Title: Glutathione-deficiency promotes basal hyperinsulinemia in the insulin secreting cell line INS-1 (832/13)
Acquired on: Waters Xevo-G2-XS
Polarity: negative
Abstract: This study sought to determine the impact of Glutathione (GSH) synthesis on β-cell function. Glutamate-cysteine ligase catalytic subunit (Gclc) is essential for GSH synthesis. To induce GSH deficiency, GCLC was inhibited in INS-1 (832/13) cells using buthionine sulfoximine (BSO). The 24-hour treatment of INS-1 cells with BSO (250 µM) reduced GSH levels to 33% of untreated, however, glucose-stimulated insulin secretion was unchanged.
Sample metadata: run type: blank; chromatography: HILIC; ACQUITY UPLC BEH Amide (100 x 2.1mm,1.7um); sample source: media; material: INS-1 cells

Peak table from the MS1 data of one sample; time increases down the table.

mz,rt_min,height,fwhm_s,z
521.026,7.30,1.0e4,3,1
454.110,7.30,8.8e3,3,-
281.024,7.30,7.4e3,3,-
389.050,7.30,6.2e3,4,-
425.013,7.30,5.0e3,3,-
248.079,7.30,3.9e3,2,-
499.034,7.31,5.2e3,4,1
566.121,7.31,5.2e3,7,-
216.928,7.32,8.0e3,2,-
239.046,7.33,4.1e4,2,-
210.990,7.34,4.5e3,3,-
436.803,7.37,1.1e4,11,-
454.812,7.37,6.8e3,13,-
398.881,7.37,6.4e3,7,-
514.778,7.37,6.3e3,10,1
256.909,7.37,4.7e3,12,-
298.867,7.38,9.4e3,24,-
178.883,7.38,6.3e3,27,-
346.974,7.38,3.7e3,83,-
252.921,7.38,1.0e4,5,-
196.894,7.40,1.2e4,22,-
276.869,7.40,4.1e3,4,-
457.154,7.41,7.8e3,4,-
405.127,7.41,2.9e4,3,1
263.159,7.41,2.4e4,3,1
563.120,7.41,1.1e4,3,1
294.081,7.41,1.1e4,3,1
499.035,7.41,9.6e3,3,1
427.107,7.41,9.6e3,3,-
239.017,7.41,6.7e3,12,-
389.152,7.41,6.6e3,3,-
125.107,7.41,6.4e3,3,-
567.174,7.41,5.8e3,2,-
167.118,7.41,4.4e3,3,-
435.127,7.41,4.1e3,4,-
480.129,7.41,3.9e3,3,-
469.202,7.42,2.0e4,2,1
493.146,7.42,1.5e4,2,1
477.188,7.42,1.5e4,2,1
451.189,7.42,6.7e3,2,-
145.096,7.42,5.8e3,3,-
459.177,7.42,5.0e3,2,1
527.135,7.42,4.8e3,3,1
549.160,7.42,4.7e3,2,-
566.119,7.42,4.2e3,3,-
440.128,7.42,3.9e3,3,-
476.187,7.42,3.7e3,2,-
449.155,7.42,3.7e3,3,-
354.061,7.43,3.3e4,3,1
248.970,7.43,1.2e4,10,-
154.946,7.45,6.2e3,10,-
156.935,7.45,9.5e3,20,-
258.951,7.46,6.7e3,2,-
167.995,7.46,4.0e3,3,-
434.812,7.48,1.8e4,18,-
297.869,7.48,9.8e3,28,-
285.016,7.48,4.9e3,2,-
218.890,7.48,3.6e3,10,-
315.878,7.48,7.7e3,22,-
278.859,7.49,2.3e4,20,-
356.836,7.49,1.1e4,24,1
265.146,7.50,6.3e3,3,-
154.974,7.52,2.4e4,4,-
232.950,7.52,1.3e4,3,-
248.970,7.52,1.2e4,4,-
210.992,7.52,1.0e4,2,-
310.930,7.52,4.6e3,5,-
214.940,7.53,1.8e4,5,-
136.963,7.53,6.5e3,20,-
328.020,7.53,5.0e3,32,-
132.029,7.53,7.4e3,3,-
276.872,7.53,6.7e3,3,-
274.873,7.53,6.5e3,23,-
203.103,7.53,5.4e3,7,-
291.084,7.54,6.2e3,3,-
237.908,7.55,2.6e4,2,-
265.149,7.55,5.9e3,9,-
233.957,7.56,5.0e3,4,-
339.199,7.56,1.1e4,26,-
312.170,7.56,5.2e3,27,-
297.151,7.57,8.6e3,28,-
375.846,7.57,7.5e3,24,-
248.970,7.57,1.3e4,4,-
246.968,7.57,1.0e4,4,-
265.146,7.57,6.4e3,16,-
435.128,7.57,3.9e3,8,-
595.096,7.58,1.6e4,3,1
291.080,7.59,6.1e3,4,-
293.178,7.60,7.4e3,32,-
688.213,7.60,4.1e3,3,1
337.204,7.61,5.7e3,34,-
216.901,7.62,4.0e3,7,-
135.944,7.62,4.6e3,18,-
152.984,7.64,1.6e4,3,-
297.044,7.64,4.1e3,8,-
402.993,7.65,1.4e4,5,1
194.904,7.65,1.1e4,15,-
412.024,7.65,9.6e3,3,-
411.020,7.65,4.1e3,4,-
218.945,7.67,8.9e3,7,-
511.071,7.67,5.2e3,3,2
216.904,7.67,4.2e3,2,-
312.890,7.68,3.4e4,20,-
311.167,7.68,3.0e4,26,-
252.924,7.68,2.9e4,20,-
235.913,7.68,1.8e4,19,-
315.883,7.68,4.6e3,2,-
405.084,7.68,3.6e3,9,-
248.970,7.69,1.2e4,11,-
258.948,7.69,1.1e4,21,-
175.945,7.69,6.1e3,39,-
390.867,7.69,4.7e3,21,-
336.926,7.69,3.8e3,6,-
372.857,7.70,1.9e4,16,1
432.824,7.70,5.7e3,17,1
313.891,7.70,5.0e3,18,-
285.020,7.70,6.0e3,24,-
208.048,7.70,5.9e3,3,-
340.022,7.71,2.1e4,3,1
276.869,7.71,9.7e3,20,1
216.901,7.71,4.1e3,4,-
141.015,7.72,6.5e3,141,-
387.046,7.72,2.9e4,32,-
617.098,7.72,6.0e3,2,-
563.359,7.73,4.5e4,2,-
314.037,7.73,2.2e4,3,1
661.091,7.73,1.8e4,3,1
501.121,7.73,1.5e4,2,1
543.076,7.73,1.4e4,2,1
563.554,7.73,1.1e4,2,-
509.107,7.73,1.0e4,3,1
585.105,7.73,8.0e3,3,1
499.087,7.73,7.5e3,2,1
587.064,7.73,7.4e3,2,-
433.127,7.73,6.5e3,2,-
545.108,7.73,4.3e3,2,1
417.168,7.73,4.8e4,3,1
526.121,7.73,3.3e4,3,-
443.078,7.73,3.1e4,3,1
482.129,7.73,1.5e4,3,-
519.130,7.73,1.2e4,3,1
128.034,7.73,1.1e4,3,-
416.171,7.73,1.0e4,3,-
322.022,7.73,4.7e3,3,-
465.114,7.73,3.9e3,3,1
570.111,7.74,1.8e4,3,-
391.153,7.74,8.9e3,3,-
581.085,7.74,6.8e3,3,1
256.063,7.74,4.6e3,3,-
375.956,7.74,4.0e3,3,-
290.049,7.74,3.7e3,4,-
192.022,7.75,7.1e3,14,-
569.172,7.76,7.0e3,3,-
512.569,7.76,4.3e3,4,-
409.055,7.76,5.1e3,5,1
248.973,7.77,1.2e4,4,-
438.122,7.77,8.2e3,3,-
280.101,7.77,7.2e3,2,-
437.118,7.77,5.6e3,4,-
435.125,7.77,4.5e3,11,-
315.099,7.77,4.4e3,1,-
174.039,7.77,4.1e3,4,-
425.079,7.77,3.1e4,5,1
440.130,7.77,4.8e3,5,1
306.081,7.77,4.0e3,6,-
639.243,7.77,3.7e3,3,1
241.022,7.78,4.3e3,4,-
486.130,7.78,3.8e3,9,-
294.082,7.78,3.1e4,7,-
111.008,7.78,1.8e4,14,-
256.962,7.78,3.8e3,3,-
545.212,7.79,4.2e3,5,1
254.911,7.80,6.9e3,2,-
329.005,7.80,6.7e3,30,-
415.094,7.80,5.6e3,8,-
285.016,7.80,4.3e3,3,-
388.050,7.80,5.6e3,32,-
209.028,7.80,5.2e3,26,-
201.024,7.80,3.7e3,26,-
308.099,7.81,7.4e3,5,-
232.925,7.82,1.1e4,8,-
316.114,7.82,1.4e4,7,-
120.011,7.82,5.9e3,7,-
239.017,7.83,2.7e4,8,1
505.987,7.83,2.6e4,4,1
280.105,7.83,1.5e4,6,-
248.973,7.83,1.1e4,3,-
203.102,7.83,5.2e3,6,-
349.163,7.84,4.0e4,3,1
476.192,7.84,2.3e4,7,-
315.136,7.84,1.4e4,3,-
433.200,7.84,1.3e4,4,1
623.293,7.84,5.2e3,5,-
493.152,7.84,4.4e3,6,-
567.195,7.84,4.4e3,6,1
259.129,7.84,4.1e3,3,-
540.193,7.84,3.9e3,6,1
348.177,7.84,4.2e4,3,-
145.096,7.84,3.4e4,5,1
156.077,7.84,3.1e4,3,1
154.061,7.84,2.1e4,5,1
369.197,7.84,1.7e4,3,1
173.341,7.84,1.3e4,2,-
217.119,7.84,1.2e4,2,-
293.061,7.84,1.1e4,5,-
255.107,7.84,9.0e3,3,-
469.421,7.84,8.6e3,2,-
179.123,7.84,7.6e3,4,-
623.300,7.84,5.2e3,3,-
271.080,7.84,5.1e3,4,-
136.098,7.84,4.1e3,4,-
449.159,7.84,3.9e3,7,-
266.087,7.85,4.6e3,2,-
1070.282,7.85,4.4e3,2,-
1070.153,7.85,3.9e3,2,2
1067.658,7.86,1.1e4,2,-
1067.533,7.86,1.0e4,2,-
1067.405,7.86,7.2e3,3,2
1070.402,7.86,5.2e3,2,-
1067.284,7.86,5.2e3,3,2
415.188,7.86,5.1e3,6,1
1068.033,7.86,4.8e3,2,-
173.956,7.86,7.9e3,7,-
479.193,7.86,4.5e3,7,-
431.147,7.86,4.3e3,6,-
449.155,7.86,3.9e3,14,-
495.199,7.87,1.4e4,4,-
398.121,7.87,1.0e4,7,1
494.202,7.87,3.9e3,4,-
248.970,7.87,1.1e4,7,-
496.159,7.87,4.6e3,7,1
196.072,7.88,7.7e3,7,-
670.472,7.88,4.1e3,3,1
259.020,7.88,8.9e3,2,-
217.082,7.88,8.3e3,3,-
190.071,7.89,4.7e3,8,-
221.031,7.89,4.0e3,13,-
238.091,7.90,4.2e3,3,-
168.113,7.90,7.5e3,3,-
232.925,7.91,1.4e4,4,-
256.958,7.91,3.8e3,5,-
308.102,7.91,6.5e3,2,-
315.099,7.92,9.1e3,6,-
587.131,7.92,1.6e4,11,1
582.116,7.92,6.8e3,4,1
236.904,7.93,3.3e4,2,-
158.924,7.93,2.4e4,2,-
340.838,7.93,2.3e4,2,-
302.052,7.93,2.0e4,3,1
136.963,7.93,1.9e4,2,-
435.127,7.93,1.3e4,3,-
436.131,7.93,1.2e4,3,-
320.062,7.93,1.2e4,3,1
426.020,7.93,6.0e3,3,-
387.046,7.93,3.3e4,14,1
294.879,7.93,2.4e4,4,-
176.936,7.93,1.4e4,2,-
296.872,7.93,1.4e4,2,-
312.891,7.93,1.3e4,4,-
252.924,7.93,1.2e4,3,1
433.115,7.93,9.9e3,2,-
329.005,7.93,9.6e3,5,1
235.913,7.93,8.5e3,3,-
514.949,7.93,6.1e3,2,-
432.110,7.93,6.0e3,2,-
328.019,7.93,5.2e3,3,-
503.971,7.93,4.8e3,5,-
241.022,7.93,4.8e3,3,-
285.016,7.93,4.7e3,4,-
610.116,7.93,4.4e3,2,-
254.914,7.94,1.3e4,2,-
258.951,7.94,6.1e3,4,-
482.958,7.94,5.8e3,3,-
374.849,7.94,5.4e3,3,-
198.984,7.94,4.8e3,5,-
457.155,7.94,4.2e3,9,1
350.107,7.94,3.7e3,14,1
563.121,7.95,6.8e3,15,-
248.973,7.97,1.0e4,5,-
623.294,7.97,1.4e4,3,1
572.182,7.97,1.1e4,2,-
571.181,7.97,9.6e3,2,-
570.174,7.97,4.9e3,3,-
405.125,7.98,1.0e4,5,1
239.014,7.98,9.7e3,3,-
132.029,7.98,3.9e3,52,-
631.211,7.98,7.9e3,2,-
295.085,7.98,4.4e3,109,-
221.031,7.98,4.4e3,4,-
629.206,7.99,3.8e3,3,-
217.119,7.99,2.7e4,3,-
130.086,7.99,5.4e3,94,-
162.030,7.99,4.5e3,14,-
196.070,7.99,4.2e3,10,-
611.142,8.00,4.3e4,3,1
319.062,8.00,3.5e4,4,-
145.375,8.00,3.1e4,2,-
154.060,8.00,1.4e4,6,-
630.204,8.00,6.1e3,3,-
187.107,8.00,4.2e3,5,-
567.195,8.00,4.0e3,9,1
151.116,8.00,8.5e3,3,-
317.874,8.00,5.4e3,2,-
227.099,8.01,8.1e3,5,-
321.060,8.01,4.6e3,5,-
496.156,8.01,4.9e3,7,-
209.029,8.02,7.3e3,15,-
155.945,8.02,4.5e3,6,-
398.121,8.03,1.0e4,8,-
773.197,8.04,2.5e4,3,1
449.104,8.04,7.7e3,2,1
118.040,8.04,4.0e3,23,-
221.028,8.05,4.7e3,3,-
136.963,8.06,4.9e4,5,-
256.958,8.08,5.3e3,5,-
435.124,8.10,1.0e4,27,-
426.020,8.10,4.9e3,7,-
254.914,8.10,3.9e3,3,-
398.823,8.10,3.5e4,2,-
318.857,8.10,1.6e4,3,-
248.973,8.10,1.0e4,4,-
236.904,8.11,9.0e3,3,-
280.105,8.12,8.7e3,5,-
239.014,8.13,5.7e3,3,-
156.011,8.15,4.0e3,19,-
478.787,8.19,1.1e4,3,-
415.093,8.19,8.5e3,26,1
486.130,8.19,6.8e3,32,-
398.822,8.19,5.8e3,2,-
254.914,8.19,4.1e3,8,-
584.166,8.19,3.8e3,30,1
513.130,8.19,3.7e3,28,-
296.875,8.20,6.1e3,27,-
314.882,8.20,4.5e3,2,-
374.850,8.20,3.8e3,10,-
250.980,8.20,3.7e3,4,-
236.907,8.20,1.2e4,14,-
276.872,8.20,5.7e3,3,-
432.824,8.22,6.5e3,23,-
442.092,8.22,4.3e3,29,-
111.008,8.22,2.7e4,51,1
248.970,8.23,9.8e3,9,-
557.166,8.23,3.7e3,24,-
285.016,8.24,3.6e3,5,-
372.857,8.25,1.6e4,27,-
214.913,8.25,4.0e3,9,-
217.082,8.26,3.9e3,3,-
313.891,8.26,3.7e3,24,-
192.022,8.27,1.0e4,53,-
276.869,8.27,6.6e3,8,-
256.962,8.28,9.7e3,2,-
238.091,8.28,6.0e3,3,-
256.958,8.28,9.7e3,7,-
294.879,8.29,4.1e4,23,1
214.913,8.30,3.7e3,3,-
248.973,8.30,9.9e3,5,-
258.951,8.30,7.7e3,15,-
274.879,8.30,4.9e3,4,-
390.866,8.30,4.5e3,17,-
286.910,8.30,4.0e3,3,-
235.913,8.31,1.1e4,24,-
587.137,8.31,4.6e3,6,-
250.980,8.32,4.2e3,13,-
239.014,8.33,5.6e3,3,-
312.891,8.34,2.5e4,26,-
280.101,8.34,7.8e3,13,-
390.870,8.34,4.1e3,3,1
252.924,8.36,1.6e4,24,-
256.962,8.37,1.1e4,3,-
198.985,8.37,6.9e3,26,-
336.896,8.37,5.8e3,27,-
236.911,8.37,9.4e3,3,-
276.869,8.38,6.5e3,5,-
390.866,8.38,4.2e3,11,-
248.973,8.39,9.4e3,2,-
221.031,8.39,4.9e3,19,-
156.939,8.39,4.4e3,21,-
217.082,8.39,4.1e3,6,-
285.016,8.39,3.8e3,6,-
265.146,8.41,5.7e3,25,-
341.999,8.42,3.8e3,17,-
248.970,8.43,8.8e3,6,-
221.028,8.44,4.6e3,2,-
274.879,8.44,6.0e3,3,-
286.910,8.44,5.1e3,9,-
217.082,8.45,4.5e3,5,-
250.984,8.45,3.8e3,3,-
256.962,8.47,1.2e4,5,-
238.094,8.47,6.8e3,81,-
239.014,8.48,6.1e3,3,-
274.883,8.48,6.3e3,17,-
265.149,8.50,5.0e3,3,-
258.951,8.52,5.3e3,8,-
236.907,8.52,5.8e3,4,-
197.994,8.53,4.8e3,34,-
280.105,8.56,8.6e3,11,-
308.099,8.57,5.7e3,48,-
201.024,8.58,5.5e3,104,-
265.146,8.58,5.1e3,3,-
248.970,8.60,9.0e3,10,-
